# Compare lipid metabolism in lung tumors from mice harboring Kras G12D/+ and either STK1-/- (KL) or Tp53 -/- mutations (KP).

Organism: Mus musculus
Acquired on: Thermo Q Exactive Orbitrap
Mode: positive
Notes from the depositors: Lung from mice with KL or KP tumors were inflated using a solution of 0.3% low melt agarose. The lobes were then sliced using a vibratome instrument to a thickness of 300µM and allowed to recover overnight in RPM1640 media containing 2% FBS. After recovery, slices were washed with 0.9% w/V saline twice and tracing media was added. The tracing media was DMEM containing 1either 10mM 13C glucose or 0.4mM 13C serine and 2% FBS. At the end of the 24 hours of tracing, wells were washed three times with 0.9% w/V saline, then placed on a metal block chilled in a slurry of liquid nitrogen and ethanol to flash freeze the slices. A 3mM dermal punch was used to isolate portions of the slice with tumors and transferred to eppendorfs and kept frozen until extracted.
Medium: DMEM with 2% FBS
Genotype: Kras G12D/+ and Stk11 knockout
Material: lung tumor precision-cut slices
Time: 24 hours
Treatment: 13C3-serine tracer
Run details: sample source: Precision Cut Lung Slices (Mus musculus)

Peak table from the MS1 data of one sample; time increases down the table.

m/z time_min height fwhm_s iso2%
668.832 1.75 8.4e5 17 -
326.957 1.76 2.8e6 29 -
550.918 1.76 2.6e6 25 -
690.880 1.76 1.8e6 20 -
402.886 1.76 9.9e5 24 -
740.768 1.76 7.7e5 14 -
290.938 1.76 7.5e5 18 -
410.957 1.77 3.4e6 28 -
482.892 1.77 1.9e6 23 -
688.883 1.77 1.8e6 18 -
468.915 1.77 4.3e6 24 -
574.963 1.77 1.9e6 30 -
714.924 1.77 1.4e6 23 -
564.895 1.77 1.4e6 21 -
704.857 1.77 8.3e5 18 -
738.968 1.77 7.9e5 26 -
654.969 1.78 3.7e6 29 -
276.902 1.78 1.8e6 20 -
409.963 1.78 1.0e6 26 -
342.931 1.78 1.0e6 25 -
484.890 1.79 1.4e6 23 -
656.965 1.79 1.1e6 27 -
290.086 1.79 1.0e6 23 -
566.893 1.79 8.9e5 23 -
299.009 1.80 6.9e6 31 -
706.854 1.80 8.1e5 19 -
284.009 1.80 8.0e5 24 -
572.966 1.81 6.6e6 30 -
316.027 1.81 1.4e6 26 34
328.035 1.81 8.7e5 23 -
392.105 1.82 3.9e6 20 -
492.960 1.82 3.3e6 27 -
298.025 1.82 2.0e6 24 -
282.096 1.82 1.2e6 24 -
670.943 1.82 1.1e6 22 -
508.934 1.82 1.0e6 23 -
333.992 1.82 8.8e5 26 -
526.101 1.83 2.2e6 17 -
314.983 1.83 1.4e6 24 -
646.899 1.83 1.1e6 20 -
624.851 1.83 9.5e5 20 -
473.125 1.83 8.5e5 17 -
355.046 1.83 8.0e5 20 -
426.931 1.84 1.2e6 23 -
540.851 1.84 9.9e5 23 -
586.081 1.84 7.6e5 23 -
648.895 1.84 7.4e5 21 -
427.088 1.84 9.8e5 18 -
328.954 1.84 8.6e5 29 -
597.010 1.87 8.7e6 37 -
378.069 1.87 3.6e6 20 -
424.934 1.87 2.8e6 26 -
736.972 1.87 2.3e6 27 -
363.098 1.87 1.9e6 19 -
391.121 1.88 3.0e6 18 -
506.937 1.88 2.5e6 26 -
545.018 1.88 1.2e6 34 -
408.079 1.88 1.1e6 21 -
474.108 1.88 8.7e5 17 -
728.902 1.88 7.8e5 20 -
302.074 1.89 4.6e6 21 -
340.072 1.89 4.3e6 28 -
516.011 1.89 2.6e6 36 -
619.198 1.89 8.6e5 19 -
515.171 1.89 8.0e5 16 -
433.168 1.90 3.0e6 19 -
419.153 1.90 1.5e6 19 -
463.015 1.90 1.2e6 33 -
537.195 1.91 8.5e6 23 -
553.169 1.91 1.1e6 23 -
444.098 1.91 2.5e6 19 -
284.993 1.91 1.7e6 29 -
448.143 1.91 1.7e6 20 -
377.106 1.91 9.3e5 20 -
326.056 1.92 1.8e6 28 -
504.078 1.92 1.0e6 24 -
500.992 1.92 8.9e5 38 -
588.940 1.93 1.6e6 25 -
538.198 1.93 1.4e6 23 -
356.045 1.93 9.5e5 22 -
384.077 1.94 1.8e6 18 -
254.983 1.94 1.2e6 45 -
679.013 1.95 3.8e6 32 -
311.089 1.95 1.0e6 32 -
298.070 1.96 7.5e5 22 -
530.982 1.97 3.8e6 25 7
418.989 1.97 8.8e5 40 -
694.988 1.97 7.4e5 22 -
434.008 1.98 2.7e6 37 -
531.002 1.98 1.9e6 32 -
506.958 1.98 7.9e5 24 -
612.985 1.98 1.6e6 25 -
598.014 1.99 1.5e6 35 -
300.946 2.00 1.2e6 29 -
292.960 2.02 2.6e6 29 -
366.949 2.02 8.2e5 24 -
310.040 2.02 8.1e5 34 -
448.978 2.04 4.9e6 31 -
366.975 2.04 3.4e6 31 -
448.999 2.04 1.3e6 29 -
538.969 2.04 1.2e6 25 -
374.963 2.05 9.3e5 30 -
308.991 2.05 9.4e5 33 -
390.994 2.07 1.5e6 30 -
613.005 2.08 1.2e6 28 -
286.970 2.08 1.1e6 31 -
299.089 2.10 7.9e5 34 -
456.966 2.12 1.2e6 30 -
357.131 2.13 1.0e6 34 -
313.105 2.15 7.8e5 66 -
344.985 2.93 1.1e6 101 -
262.982 3.15 7.8e5 122 -
287.244 3.59 5.3e6 132 -
266.173 3.98 1.9e6 25 -
336.202 4.30 9.7e5 17 -
375.214 4.35 4.6e6 8 2
353.232 4.35 2.7e6 8 2
299.201 4.35 1.4e6 7 -
370.259 4.35 9.5e5 8 -
317.211 4.36 2.9e6 7 2
335.222 4.36 2.8e6 8 2
391.188 4.36 9.1e5 8 9
318.191 4.38 1.0e6 14 -
268.189 4.55 1.1e6 9 -
361.259 4.58 1.6e6 6 -
343.248 4.58 1.2e6 6 -
325.237 4.58 1.2e6 6 -
383.241 4.59 3.2e6 6 2
399.199 4.66 7.4e5 13 -
378.212 4.74 2.4e6 7 -
298.178 4.80 1.0e6 7 -
337.235 4.80 7.8e5 5 -
297.243 4.80 7.8e5 6 -
362.217 4.82 1.9e6 13 -
397.256 4.85 7.5e5 6 -
418.244 4.86 1.3e6 6 -
250.178 4.93 1.0e6 9 -
516.209 4.96 2.4e6 9 8
343.188 4.96 1.9e6 6 -
279.193 4.97 8.0e5 6 -
449.149 5.00 2.3e6 5 -
466.176 5.00 1.9e6 5 -
387.180 5.05 2.8e6 5 2
378.212 5.06 8.5e6 6 2
383.168 5.06 1.2e6 6 -
365.230 5.08 2.0e6 5 -
360.274 5.08 1.6e6 6 -
343.248 5.08 1.5e6 5 -
307.227 5.08 1.3e6 5 -
325.237 5.09 1.6e6 7 -
300.290 5.12 2.1e6 8 -
310.235 5.13 8.1e5 6 -
369.261 5.19 5.1e6 5 2
329.269 5.19 3.8e6 5 2
347.279 5.19 3.0e6 5 -
297.242 5.19 1.8e6 6 -
279.232 5.19 1.4e6 6 -
263.201 5.20 4.4e6 6 2
303.193 5.21 2.1e6 6 -
313.237 5.22 1.7e6 6 -
327.008 5.23 1.9e6 21 99
302.305 5.32 2.9e6 6 2
337.105 5.38 9.6e5 6 -
271.227 5.42 8.8e5 21 -
295.226 5.43 7.4e5 23 -
433.331 5.46 3.7e6 5 4
455.313 5.46 7.8e5 5 -
383.278 5.50 8.2e5 7 -
317.248 5.51 7.9e5 5 -
397.256 5.53 3.9e6 5 2
375.274 5.53 3.4e6 5 2
357.263 5.53 3.0e6 5 2
392.301 5.53 2.5e6 5 -
431.316 5.53 1.6e6 5 -
325.237 5.53 1.5e6 5 -
434.322 5.53 9.0e5 5 -
463.164 5.56 8.9e5 4 -
344.280 5.58 3.5e6 5 2
319.224 5.59 6.6e6 5 -
734.526 5.59 8.9e5 6 9
446.241 5.60 1.3e6 4 -
409.175 5.60 1.1e6 4 -
326.199 5.60 8.6e5 5 7
387.193 5.61 8.7e6 5 2
381.251 5.61 1.7e6 4 7
690.499 5.61 1.1e6 5 7
402.344 5.62 1.4e6 4 -
646.473 5.63 1.6e6 5 8
440.277 5.63 1.0e6 5 -
289.180 5.63 9.9e5 12 -
685.583 5.66 1.7e6 4 9
311.126 5.67 2.2e6 7 5
602.447 5.67 1.7e6 6 -
332.279 5.67 1.6e6 8 -
281.247 5.68 1.1e6 7 -
270.315 5.70 4.1e6 7 2
558.421 5.71 2.0e6 6 6
309.206 5.71 7.6e5 5 -
271.274 5.72 2.3e6 9 -
293.209 5.73 4.1e6 6 4
